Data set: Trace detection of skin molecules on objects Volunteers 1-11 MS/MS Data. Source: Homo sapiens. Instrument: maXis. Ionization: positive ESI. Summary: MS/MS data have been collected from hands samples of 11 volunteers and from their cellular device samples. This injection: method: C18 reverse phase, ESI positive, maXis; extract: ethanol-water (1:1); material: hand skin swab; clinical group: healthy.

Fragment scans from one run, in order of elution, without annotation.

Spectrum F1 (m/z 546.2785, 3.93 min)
strong (>30%): 546.2755
medium (5-30%): 533.6112 342.1681 351.9794 542.9690 543.2867 542.6064 544.3139 265.0935 544.2635 228.1784 419.0188 330.1389 133.0804 304.1539 364.1689 483.2645 528.9628 199.0317 147.0490 379.8498 431.4536 471.9507 473.1353 166.1002 261.1833 379.9583 366.1718

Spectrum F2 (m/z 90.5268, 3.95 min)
strong (>30%): 88.0265 79.0170
medium (5-30%): 79.5181

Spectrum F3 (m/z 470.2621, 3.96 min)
strong (>30%): 470.2559 468.2665
medium (5-30%): 444.6989 154.1033 252.1409 467.7878 135.0586 305.1536 388.2254 107.0686 432.8799 322.1936 332.2199 403.3313 428.0314 449.1979 366.2669 291.1567 327.3908 467.2269 346.2195 89.0568 265.0934 459.7595 372.1712 123.0464 177.1064 279.1142

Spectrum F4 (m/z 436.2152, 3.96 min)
strong (>30%): 166.0873 364.4497 130.8824 428.6653 196.0685 89.0623 251.1659 403.2235 210.1163 411.0166 395.1095 188.0960 210.1537 155.0975 331.0790 144.0729 419.2466 434.2713 314.8885 405.2148
medium (5-30%): 252.1503 135.1441 287.1356 133.0825 250.1615 334.1949 426.9786 333.1667

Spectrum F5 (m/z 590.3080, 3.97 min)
strong (>30%): 590.3002
medium (5-30%): 525.2910 577.3123 304.1466 173.1033 548.9494 588.3171 121.0622 503.9022 237.0993 300.1192 555.2910 133.0803 373.6804 578.3115 117.0972 191.0738 147.0447 323.0471 565.2382 411.1252 371.8909 493.2486 571.2973 248.9422 322.1184 537.2832 586.8659

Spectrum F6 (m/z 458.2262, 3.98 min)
strong (>30%): 458.2226 449.9778 186.1030 427.9652 282.1158 164.0965 232.1308 89.0577 133.0864 365.0458 371.2469 455.2159 188.1038 210.1161 343.2060 362.0235 425.0162 328.0387 416.8674 456.2689 339.0917 177.1169 272.2061 277.0974
medium (5-30%): 388.4602 427.7390 243.2049 279.1505

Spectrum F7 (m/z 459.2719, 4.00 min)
strong (>30%): 457.0129 177.1168 457.7360 133.0827 221.1432 435.2251 243.9779 445.2149 457.2213 285.8832 317.1300 355.8780 393.8612 154.9068 259.0373 318.1863 398.1475 403.1076 265.8224 279.1208 346.0899 368.8940 386.1981
medium (5-30%): 356.0544 303.1487 365.7075 287.0648 295.9340

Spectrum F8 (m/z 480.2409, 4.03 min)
strong (>30%): 227.1099 314.8742 188.1027 232.1065 471.7472 398.6594 374.9695 200.1357 386.9174 91.0441 355.9191 165.0840 316.8395 277.8893 157.1002 268.8661 370.8829 471.2678 276.1811 382.8322 243.1491 267.1242 467.0676 274.3004 233.0863 302.1693 432.1475 475.2267

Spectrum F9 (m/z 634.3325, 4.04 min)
strong (>30%): 634.3267
medium (5-30%): 631.8364 362.3037 277.1173 408.9304 275.1344 227.0680 495.2429 427.1017 436.8446 613.3248 400.9381 197.0332 233.1653 356.1180 624.6511 255.0577 420.8321 431.0567 445.8528 293.1759 596.3281 605.3029 405.1866 449.2061 525.2957 625.3074 632.4096

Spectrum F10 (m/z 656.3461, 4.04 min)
strong (>30%): 602.7026 653.8671 635.6999 210.1133 653.4177 191.1096 232.0308 374.0689 387.1757 463.0617 654.3499 415.8124 189.0968 569.3264 356.0580 514.2682 419.1569 554.1904 365.1317 493.1604 513.6235 366.1639 370.8715 640.2411 653.3160 631.7845 355.1354 538.3442

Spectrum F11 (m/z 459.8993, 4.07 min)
strong (>30%): 459.9003
medium (5-30%): 458.2383 207.0114 457.8841 80.0547 89.0699 188.1027 233.0773 276.1416 133.0843 232.1218 146.0875 290.1666 420.7058 87.0542 144.0753 430.2562 221.1019 346.1306 368.1191 177.1249 337.2669 417.8917 393.2418 296.1530 351.1365 410.2791 147.1158

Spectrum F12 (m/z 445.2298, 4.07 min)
strong (>30%): 445.2268 254.1597 144.0753 373.1618 384.9601 188.1029 437.8888 122.0644 221.1373 443.2150 146.0972 246.0981 269.0490 374.0114 185.0763 87.0487 166.0889 115.8630 438.2218 177.1090 411.7629 370.8832 89.0577 364.1726 332.2054 124.0767 315.1109
medium (5-30%): 443.2490

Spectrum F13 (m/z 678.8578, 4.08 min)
strong (>30%): 678.8627
medium (5-30%): 675.8537 461.2448 283.1860 237.0597 676.3893 674.4853 167.0602 441.7721 459.1584 547.6644 133.0930 472.8713 478.8150 419.2304 660.3710 177.1109 677.3240 675.7095 676.3608 314.0773 634.3284 642.7097 675.3696 343.0994 403.1436 650.3510 465.8094

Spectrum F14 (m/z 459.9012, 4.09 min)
strong (>30%): 459.9016 457.8923 210.1163 261.1286 133.0873 117.0930 308.1453 188.1055 439.1383 300.1849 458.2555 166.0873 304.8931 165.1045 111.0753 187.0840 341.1718 215.0575
medium (5-30%): 146.9494 199.1271 452.9744 288.1577 371.1054 102.0679 269.0425 398.3500 165.0637 220.0031

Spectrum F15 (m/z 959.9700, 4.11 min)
strong (>30%): 959.9609 944.2725 761.1469 894.4237 177.0904 154.0909 937.0076 937.0746 733.3661 149.0713 576.1373 868.7601 381.0986 337.2499 507.1173
medium (5-30%): 352.1955 911.9005 944.0586 716.9403 804.2938 864.7901 914.2804 928.8492 956.5599 635.2285 836.7081 864.0299 339.2017

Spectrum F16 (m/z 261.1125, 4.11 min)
strong (>30%): 261.1095 185.9132
medium (5-30%): 219.0452 135.0492 244.9387

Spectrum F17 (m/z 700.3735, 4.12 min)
strong (>30%): 697.8771 698.3958 233.0741 653.5040 692.5535 690.7751 675.3580 505.0100 451.0880 294.3143 144.0704 181.0559 408.7212 567.8466 681.2320 645.1318 473.2819 560.7880 698.3019 698.4490 193.0833 634.3766 393.1982 483.7101 482.7701 697.3561 363.2090 559.0938

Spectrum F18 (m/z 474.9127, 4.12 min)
strong (>30%): 474.9108 472.9229
medium (5-30%): 249.7997 89.0614 262.1418 144.0755 146.0898 177.1116 473.2393 243.0901 410.9115 377.1911 335.2317 397.8814 472.8928 188.1190 280.1982 350.8307 472.2354 122.0621 279.1173 87.0430 262.1063 178.1161 349.1749 367.1540 472.5683 191.0739

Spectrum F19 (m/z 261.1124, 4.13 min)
strong (>30%): 261.1107
medium (5-30%): 239.9342 228.8815 229.9207 89.9032 160.9851 256.9604 147.1252 221.9747 197.0441
weak (<5%): 253.1425

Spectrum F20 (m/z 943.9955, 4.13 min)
strong (>30%): 943.9881
medium (5-30%): 905.0058 918.3312 913.6962 636.2358 918.5602 909.0729 107.9738 375.0769 939.6141 759.2980 884.6353 780.8942 373.1189 531.1871 939.9359 445.1806 394.1646 940.4861 718.6980 867.6164 368.1146 852.7653 941.8040 258.1158 462.2098 786.7073 502.7193

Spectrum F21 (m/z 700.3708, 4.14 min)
strong (>30%): 700.3712 675.5538 658.4393 175.1002 177.1142 179.0329 627.2428 315.0644 275.1472 295.1574
medium (5-30%): 327.1996 354.1686 671.5432 697.9228 335.9090 601.2574 674.8974 549.5594 306.1614 197.0664 232.1245 344.8842 124.0787 387.6723 594.3329 648.9203 514.6781 191.0722

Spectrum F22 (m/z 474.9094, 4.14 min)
strong (>30%): 474.9094 177.1155 188.1024 472.5764 210.1188 466.2207 169.0736 294.1434 232.1307 472.9181 147.0480 133.0835 144.0702 155.0984 175.0265 277.0574 413.6652 433.3717 213.0116 472.5202 428.8293 206.9996
medium (5-30%): 472.2539 320.8664 251.0899 309.2804 224.1431 242.9194

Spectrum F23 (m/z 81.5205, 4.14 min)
strong (>30%): 79.0222

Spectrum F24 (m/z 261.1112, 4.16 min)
strong (>30%): 261.1081
medium (5-30%): 221.0779 198.9600 222.0341 123.1169 174.0387 201.1470 232.9647 92.0259 237.9421 158.1388 214.0464 215.1564 232.0397 111.0835 205.7739 159.9900 197.9666 216.9631

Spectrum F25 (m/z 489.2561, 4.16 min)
strong (>30%): 489.2528 177.1164 221.1389 254.1372 197.0398 133.0847
medium (5-30%): 146.0922 221.7734 462.2742 265.1265 487.2550 144.0754 189.1058 287.1656 265.1676 191.0731 175.1003 102.0688 207.7672 147.0422 155.1009 164.1015 169.0737 323.1507 124.0787 210.1160 481.5868 188.1063

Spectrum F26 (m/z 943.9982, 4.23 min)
strong (>30%): 943.9937 310.2292 724.6397 731.4497 360.1677 135.0515 854.3754
medium (5-30%): 425.1964 563.8959 388.0721 266.1758 555.1034 806.9806 496.1858 599.8151 429.7444 133.0894 732.9243 841.9743 501.3025 874.4730 875.1612 389.1072 364.9507 442.7796 881.1315 761.9149 827.0535

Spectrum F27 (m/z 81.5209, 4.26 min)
strong (>30%): 79.0182 79.5191

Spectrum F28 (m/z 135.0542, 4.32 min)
strong (>30%): 135.0544
medium (5-30%): 107.0583 91.0536

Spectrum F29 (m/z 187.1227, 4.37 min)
strong (>30%): 166.0719 173.1165 163.1154 127.9658 118.8947 176.0887 162.1026 145.9241 181.9536 170.1332
medium (5-30%): 176.1574

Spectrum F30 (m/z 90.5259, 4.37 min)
strong (>30%): 88.0237
medium (5-30%): 90.5248 87.1767 79.0170 80.3307

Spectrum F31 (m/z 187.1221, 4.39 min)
strong (>30%): 187.1229
medium (5-30%): 175.1136 169.1307 124.0367 171.1386 86.0605 95.0865 141.0876 159.1033 163.1155 168.0306 109.0990 169.9516 145.1011 181.9466 179.0384

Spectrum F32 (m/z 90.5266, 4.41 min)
strong (>30%): 88.0233 79.0157
medium (5-30%): 88.5302 88.1582

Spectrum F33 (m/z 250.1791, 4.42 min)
strong (>30%): 189.0642 247.9676 234.9424 195.0257 205.1157

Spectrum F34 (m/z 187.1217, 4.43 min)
strong (>30%): 187.1227 169.1257 126.9846 175.0743
medium (5-30%): 164.1171 160.0230

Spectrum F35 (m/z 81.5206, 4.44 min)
strong (>30%): 79.0169 79.1407 77.9843
medium (5-30%): 79.3833

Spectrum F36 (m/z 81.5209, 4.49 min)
strong (>30%): 79.0160 80.0172
medium (5-30%): 78.8014 78.9957 79.5216 79.1673

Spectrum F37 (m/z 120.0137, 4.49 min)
strong (>30%): 120.0125 97.0279
medium (5-30%): 82.9615

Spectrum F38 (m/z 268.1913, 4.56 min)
strong (>30%): 268.1900
medium (5-30%): 154.9687 223.0045 158.0815 266.1761 245.0354 155.0504 134.0182 179.0545 249.0868 157.0056 250.1866 229.0805 117.0262 251.7652

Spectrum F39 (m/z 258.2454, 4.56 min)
strong (>30%): 258.2440 159.0106 85.1002 191.0575 134.8368
medium (5-30%): 234.9393 173.9838 220.9304 252.9373 254.0235 169.1256 180.0405 236.9495 233.0227 246.8757 97.9903

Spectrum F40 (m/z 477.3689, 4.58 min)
strong (>30%): 250.1774 251.1824
medium (5-30%): 475.2703 140.0360 319.0952 233.1411 377.6936 295.2023 395.2202 251.0304 177.2096 244.0960 317.0556 424.6598 281.1380 464.5139 249.1433 252.7317 412.9583 314.8814 109.0991 430.2108 133.0965 310.2576 166.0899 251.2384 187.0078 173.1348

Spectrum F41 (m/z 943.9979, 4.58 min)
strong (>30%): 943.9890 681.3051 181.0507 207.0686 813.2762 698.3969 287.1457 431.0899 187.1383 522.7463 628.8388 734.8862 339.1140 812.6808 871.8703
medium (5-30%): 921.3668 250.1740 351.0172 705.9332 856.2783 916.3087 717.1271 790.9987 425.1559 494.3892 922.3571 408.7617 742.9796

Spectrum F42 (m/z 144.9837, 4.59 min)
strong (>30%): 144.9833 121.9656 103.9553 142.0224 142.9816 125.9847 131.9540 84.9608 112.0058
medium (5-30%): 122.0252 101.9192 124.0478 123.9637

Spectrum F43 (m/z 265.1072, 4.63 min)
strong (>30%): 265.1038
medium (5-30%): 253.0986 204.9903 218.0662 205.1355 156.1295 218.9394
weak (<5%): 178.1242

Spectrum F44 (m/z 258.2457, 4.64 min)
strong (>30%): 217.9106 213.0062 240.2337 167.8297 234.9489 89.9599 236.9464 212.1884 181.1202 216.9399

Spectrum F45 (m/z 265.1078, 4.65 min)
strong (>30%): 265.1057
medium (5-30%): 205.0813 247.8952 93.0706 219.1256 224.1225 95.0826 237.1085 250.9420 201.0596 255.1180 258.7395 205.1424 176.8972 251.1689 209.0680 263.0409
weak (<5%): 249.1494

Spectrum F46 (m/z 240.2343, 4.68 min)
strong (>30%): 240.2330
medium (5-30%): 157.9741 201.1474 185.1143 183.1824 165.0919 223.1295 238.1390 225.2318
weak (<5%): 210.1136

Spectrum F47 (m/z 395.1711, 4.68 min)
strong (>30%): 395.1695
medium (5-30%): 229.1138 265.1616 335.1776 376.1880 373.1544 100.8819 336.0775 393.2303 381.3049 365.0616 376.2497 227.0828 393.2776 291.0857 377.2728 253.1495 391.7803 370.1523 326.3519
weak (<5%): 245.0480 310.7064

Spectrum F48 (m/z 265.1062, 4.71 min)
strong (>30%): 195.9073 197.7657 249.1469 136.0545 236.9407 219.0928 177.1279 194.9204

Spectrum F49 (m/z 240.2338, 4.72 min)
strong (>30%): 240.2315 194.2211 196.0882 197.1005 221.1021 217.1189 90.9645 231.0023
medium (5-30%): 83.0849 163.1428 195.0619 214.0847 107.0832 178.9828 183.1763 233.9285 109.0992 237.0936 197.2485 177.1225

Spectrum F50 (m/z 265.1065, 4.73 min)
strong (>30%): 210.1309 135.0553 229.0657 259.1241 242.8643 245.0294 131.1170 232.0948 220.9424 182.0612
medium (5-30%): 229.1319

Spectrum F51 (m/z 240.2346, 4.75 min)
strong (>30%): 240.2333
medium (5-30%): 200.1361 97.0986 113.9529 183.1820
weak (<5%): 219.0339
